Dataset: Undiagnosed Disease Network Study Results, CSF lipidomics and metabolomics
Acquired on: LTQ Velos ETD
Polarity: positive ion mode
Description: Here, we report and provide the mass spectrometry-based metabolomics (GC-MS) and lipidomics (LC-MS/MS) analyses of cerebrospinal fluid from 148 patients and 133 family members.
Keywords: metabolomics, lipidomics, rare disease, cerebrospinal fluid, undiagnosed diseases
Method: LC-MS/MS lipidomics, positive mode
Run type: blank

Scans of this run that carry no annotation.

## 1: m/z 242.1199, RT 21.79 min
81.0978		4
97.0901		4
98.0822		7
100.1244		3
109.0000		4
115.1075		3
121.1286		3
123.0375		12
128.0745		4
138.1123		3
139.0389		4
141.9958		5
159.0246		4
164.0130		7
169.2175		3
170.1824		8
174.1149		2
180.0217		2
180.9876		5
182.0345		41
183.0289		6
184.1395		9
196.1908		13
197.1905		6
199.0797		4
200.0766		28
200.9089		7
206.2464		19
211.9617		7
214.0604		12
224.1482		100
225.2169		29

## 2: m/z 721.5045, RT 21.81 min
283.2103		7
401.1708		9
479.4380		8
489.2992		9
501.3681		9
503.4849		8
515.2104		6
519.4171		6
531.2859		10
561.4758		9
575.5956		14
586.1954		12
589.5443		8
591.5088		9
620.2750		6
623.9233		9
627.4092		8
633.6144		16
636.1513		44
637.1913		13
639.3494		14
643.6464		8
658.5814		15
660.8734		19
661.5217		100
662.6110		12
663.5865		24
665.4695		14
675.4697		27
676.9875		12
685.5681		19
694.6031		42
702.6676		18
703.4675		53
704.5401		48
712.1699		18

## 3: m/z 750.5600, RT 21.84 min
183.2067		5
402.2915		3
412.2984		11
459.3011		4
576.4762		4
587.5882		7
609.5027		8
614.2264		4
620.1186		7
651.7986		4
655.3097		7
662.7146		10
663.4501		29
665.1871		24
666.2249		4
669.4956		5
673.5021		4
674.6400		3
675.6040		4
676.6412		6
687.3747		17
688.4960		4
689.8309		8
690.6885		14
692.5411		20
697.4302		3
704.4697		3
706.2397		4
707.4620		100
708.2249		9
713.7479		4
715.7227		12
716.4244		5
731.1233		3
732.4047		46
733.4638		22

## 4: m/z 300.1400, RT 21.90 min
94.9233		3
137.1094		2
149.0096		9
167.1580		3
183.0024		8
185.2157		15
199.2523		5
210.1110		4
241.1331		15
242.0921		4
244.0830		3
254.2682		22
255.2797		4
258.9632		7
265.2431		12
271.2610		8
272.2851		7
282.1164		100
283.2057		26
297.1826		3

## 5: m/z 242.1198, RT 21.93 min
81.0148		19
82.0319		4
88.1007		2
98.9948		4
100.9047		4
109.0271		2
134.0914		4
135.0835		2
138.0917		2
140.1758		5
151.0420		7
154.1064		8
156.1285		6
163.0744		4
165.0978		3
166.2059		4
168.0800		23
169.0916		25
170.0823		7
180.1230		3
181.0496		7
181.9903		54
183.0621		20
185.0010		6
195.1093		4
196.1071		15
197.0322		13
199.9026		50
205.8862		16
206.9804		6
210.0433		9
211.1095		4
214.0458		6
223.1278		13
224.1823		100
225.1535		38

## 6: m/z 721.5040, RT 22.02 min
239.2471		10
365.2408		9
369.2463		10
371.2218		10
383.1456		10
465.3098		19
529.2782		11
533.3573		20
551.3287		13
565.5120		10
574.5095		13
585.1570		11
589.2092		9
590.4827		22
591.4030		9
606.9967		25
632.3864		9
633.4954		10
636.1144		70
636.8655		17
639.6182		15
643.5834		14
647.1974		26
660.7195		31
661.5037		100
663.2646		30
665.2507		16
675.4851		24
676.5334		10
685.5170		19
686.5804		11
694.4150		33
702.5845		37
703.6859		89
704.6481		71
711.6566		10

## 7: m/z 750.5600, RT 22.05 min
180.9105		8
267.0420		12
494.2000		10
523.2066		9
559.9884		12
561.4138		9
575.4789		9
587.4508		13
607.3162		11
614.0469		9
618.2951		12
619.1655		10
648.4811		15
661.6059		21
662.4874		18
663.3276		100
665.3782		52
673.6037		9
674.5989		12
686.4855		12
687.4385		16
689.6097		16
690.5284		34
691.5437		11
692.4071		50
705.5900		12
707.4995		39
708.5229		12
709.3289		10
714.1398		22
715.3762		27
720.8925		10
731.6254		62
732.4451		96
733.3987		50
745.0037		15

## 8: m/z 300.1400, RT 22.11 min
98.0447		6
113.0799		11
123.1165		3
127.9109		4
137.1541		5
138.9045		6
141.0593		7
152.1999		4
157.1635		9
171.0490		3
182.8620		10
184.2322		3
200.1796		3
202.2320		2
210.0160		3
227.0842		8
237.7869		4
240.2613		14
241.0312		13
241.9507		4
254.2679		20
256.1305		14
258.2486		8
268.3359		10
282.2338		39
283.1162		100
283.7468		12

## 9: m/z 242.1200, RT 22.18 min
98.0194		8
106.1340		6
111.9491		5
123.9692		6
124.8476		6
133.0244		3
137.0374		6
139.9966		5
141.9929		12
144.0682		6
152.0283		7
155.1286		5
156.0245		3
166.0386		11
168.0848		7
168.9999		7
169.9826		7
181.0340		17
181.9958		42
183.0276		12
184.0007		12
185.2378		16
193.9925		15
196.1329		44
196.9698		8
199.8524		36
206.0555		8
207.0333		6
208.1925		4
209.1164		4
209.8952		7
212.9308		3
214.0779		13
223.2328		8
224.1584		100
225.1370		23

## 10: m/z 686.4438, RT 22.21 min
431.1046		38
523.4971		14
626.5156		13
656.6615		13
657.4620		17
667.7309		24
668.5962		79
669.4944		100

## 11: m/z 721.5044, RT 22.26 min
341.1316		7
387.0570		13
397.1753		8
437.1446		8
459.1097		8
477.3377		13
489.3840		8
533.3900		12
561.2872		8
563.3110		8
575.4398		9
580.4691		9
584.7678		8
591.2270		15
595.3582		7
603.3214		14
605.4016		9
617.5817		11
627.5139		9
636.3112		31
645.4857		14
647.2802		22
658.5579		8
661.4024		100
662.8295		15
663.5481		10
664.9225		14
675.5588		9
685.0420		16
685.6560		15
686.6103		11
694.5743		35
702.4983		26
703.5385		83
704.4055		36
712.7629		8

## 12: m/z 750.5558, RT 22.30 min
313.1039		9
497.2296		8
530.0303		9
593.6824		8
602.5037		8
603.6642		10
607.4843		10
610.4113		8
614.0988		8
620.2634		10
629.3867		12
632.6785		15
662.7748		22
663.4608		69
665.1612		31
666.0909		9
669.8422		12
672.5125		10
676.5042		8
687.1454		30
689.6551		36
690.4173		46
691.4263		21
692.3683		35
703.6835		11
704.7310		18
707.3757		9
714.2077		13
715.4878		34
716.8640		12
720.1465		12
723.5354		16
731.7163		79
732.5682		100
733.5794		59
742.3209		15

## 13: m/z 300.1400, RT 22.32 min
100.0525		9
113.0799		12
114.0339		6
125.9906		5
140.0490		3
147.0325		2
161.1270		4
162.1000		3
168.0639		3
169.0157		7
182.0473		4
199.2061		7
209.1852		4
210.0963		2
212.0553		7
228.9964		3
232.1725		3
233.1098		9
236.2021		2
238.1410		2
240.0446		6
241.0653		2
243.1048		5
245.0705		4
247.2253		4
258.9759		5
263.9619		3
264.8734		11
282.0628		33
283.0359		100

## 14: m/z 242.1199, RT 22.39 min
58.0892		9
81.0794		5
106.0032		2
109.1074		3
114.1535		5
120.9433		3
126.0680		6
128.1161		4
129.8723		5
130.9648		3
138.0134		3
141.0716		6
142.0667		19
149.8987		9
151.9728		2
154.1428		11
155.1468		3
159.1231		3
164.1459		6
165.9657		20
169.0282		7
179.1128		2
182.0854		53
183.1672		11
185.0970		9
185.9264		2
196.1036		11
197.0729		7
199.9770		44
201.1611		10
206.2362		10
210.2042		8
212.0045		3
213.7524		4
224.1308		100
225.0300		46

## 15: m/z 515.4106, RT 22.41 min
114.9540		2
142.9328		11
329.2025		100
347.2351		11

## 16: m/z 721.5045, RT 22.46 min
185.0152		6
381.2723		9
387.0295		8
415.9210		6
435.3280		6
465.3563		8
475.2569		6
479.1819		7
491.3185		10
505.0543		8
531.2932		7
551.3018		7
559.3140		8
563.5489		7
577.4556		7
585.4605		6
589.5272		10
591.3869		26
595.3218		14
633.5953		10
635.6079		8
636.5732		50
644.8245		6
657.9081		10
660.7292		9
661.3801		100
663.0392		24
665.4703		8
675.6494		10
685.5576		22
686.5746		11
694.6508		18
701.1813		8
702.6855		22
703.5847		72
704.5759		33

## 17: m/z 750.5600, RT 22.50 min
375.2698		10
428.0542		11
494.2692		10
518.2890		11
578.5404		14
617.6252		9
629.4129		9
630.9944		12
634.8378		15
644.7605		12
662.4795		9
663.5510		84
665.1456		71
666.0008		13
673.9658		10
676.4774		21
685.3980		11
686.9089		14
687.5463		27
689.6893		23
690.6088		57
691.7175		19
692.3953		59
693.1752		15
703.8499		12
704.7496		13
708.1326		13
709.0656		9
714.7020		37
715.6699		38
718.5682		9
723.6946		25
731.5892		47
732.6026		100
733.5951		69
734.6044		17

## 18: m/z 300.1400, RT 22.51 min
114.0520		4
139.1362		3
148.1088		5
154.8752		6
170.1980		4
189.1204		12
198.8369		8
216.8255		2
225.1056		4
242.2411		5
254.1671		7
269.2831		5
282.2742		40
283.1901		100

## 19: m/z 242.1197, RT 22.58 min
81.0508		3
85.1114		2
101.0658		4
106.1434		2
107.0820		5
109.0566		3
113.0903		5
123.1138		8
124.0856		5
126.0227		3
127.0933		4
128.0767		9
149.1837		3
167.1262		3
169.1660		9
170.1557		2
170.9856		3
181.2003		13
182.1169		89
183.0975		24
184.2090		32
198.2493		10
199.0706		2
200.0254		26
205.2322		6
206.2167		31
207.9414		3
214.1727		8
222.9370		16
224.2525		100
225.1501		46
227.2805		2

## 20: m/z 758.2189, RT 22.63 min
147.0654		21
149.0446		54
167.0552		6
207.0320		11
221.0840		48
223.0631		4
225.0425		26
239.0947		13
266.9984		6
281.0507		100
285.0093		11
295.1024		3
299.0611		59
324.9848		2
326.9652		12
341.0171		69
344.9758		14
355.0694		45
359.0280		46
400.9824		5
415.0362		55
429.0876		18
460.9504		2
475.0030		8
503.1063		5

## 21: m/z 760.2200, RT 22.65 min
147.0653		30
149.0445		88
150.0429		7
151.0414		9
167.0547		7
207.0320		12
221.0841		53
222.0838		15
223.0802		17
225.0425		29
227.0392		9
239.0946		15
281.0506		100
282.0503		40
283.0477		43
285.0089		11
299.0610		64
300.0624		23
301.0584		33
326.9643		9
341.0166		52
342.0174		28
343.0150		43
344.9754		13
346.9722		7
355.0693		37
356.0705		16
357.0666		29
359.0281		33
360.0285		16
361.0260		27
415.0352		30
416.0366		22
417.0341		46
431.0842		14
476.9988		10

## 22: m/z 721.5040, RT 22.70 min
238.8234		56
255.1167		70
264.8093		72
285.1316		56
303.3404		60
311.8055		62
357.1464		73
480.4290		67
549.3134		100
605.3753		97

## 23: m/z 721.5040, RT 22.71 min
287.1812		10
351.0712		10
405.2567		7
419.3396		9
435.0984		7
491.3038		10
531.1001		11
533.3744		7
543.2629		7
546.5423		10
547.5229		9
573.2780		8
575.3777		7
591.2475		9
592.4340		10
595.4645		7
605.5031		8
633.4144		19
634.6326		8
636.2239		32
636.9714		13
643.5309		8
645.3591		8
658.4143		11
661.3057		80
662.2118		12
663.2979		26
665.5313		7
674.9362		9
677.6650		8
685.3848		19
686.6510		22
694.6104		34
702.5529		31
703.4407		100
704.5546		33

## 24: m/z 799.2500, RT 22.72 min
295.0671		7
547.3199		45
563.3585		10
565.2289		11
640.7715		5
641.6141		6
657.5980		9
658.5776		6
667.4481		6
669.5321		12
683.3775		6
685.4767		11
699.2941		7
711.6843		15
713.2247		7
714.1378		16
725.6354		8
737.6608		10
738.6785		16
739.7132		61
740.6218		12
741.5470		12
750.4446		6
752.1970		6
753.4223		7
755.7338		8
762.9371		7
763.6370		11
764.3819		9
765.5542		13
766.4842		6
780.6811		48
781.6088		100
782.5564		12

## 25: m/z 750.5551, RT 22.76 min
257.2047		7
403.3383		8
479.3024		7
494.3046		15
522.3644		9
534.3689		8
537.3561		9
538.1884		9
614.4705		11
618.0914		8
629.4653		13
635.6002		8
654.4797		14
657.7141		8
660.4094		11
662.9439		30
663.5645		51
665.1991		52
666.1789		12
687.5231		42
689.6473		37
690.6216		52
691.6259		19
692.4427		26
703.3510		11
704.3474		10
706.5679		9
713.4368		11
714.5635		26
715.6381		38
723.6716		26
731.6039		38
732.6360		100
733.6210		70
734.4330		9
741.4516		7

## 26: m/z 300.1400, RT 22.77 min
82.8951		3
99.0052		9
106.0379		5
111.0710		9
114.0246		23
132.0418		7
155.1803		3
163.9785		11
167.8458		10
170.1790		21
172.1725		4
177.0948		9
200.2030		29
209.0016		8
212.1306		10
237.1231		3
238.0811		4
240.2163		29
241.1909		2
258.2536		24
282.2650		100
283.2454		78

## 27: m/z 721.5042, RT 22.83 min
116.8515		64
172.0573		71
335.8500		74
359.8203		74
371.1690		100
527.7455		78
562.6224		77
637.2821		75
700.5319		83

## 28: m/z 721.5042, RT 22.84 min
385.2839		7
409.1923		11
443.3837		7
455.2975		8
473.3994		9
475.2820		11
479.3751		10
505.3475		11
531.3513		12
563.4460		7
589.4659		10
591.4512		14
605.3270		11
617.4713		9
631.3411		10
633.3053		26
635.6993		8
636.3784		38
637.1187		11
643.5950		16
646.8154		8
647.5436		8
661.0215		40
661.6793		64
662.4470		11
663.5324		16
665.3374		10
675.7027		12
685.5693		25
686.6561		15
691.3224		11
694.6743		32
702.5051		38
703.6052		100
704.6045		52
712.5635		7

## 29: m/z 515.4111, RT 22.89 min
142.9051		11
329.1449		100
347.1559		11

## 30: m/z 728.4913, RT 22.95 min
643.1815		24
668.7374		13
669.6078		25
670.5687		18
698.4905		20
699.5194		29
709.6567		28
710.6456		100
711.5290		83
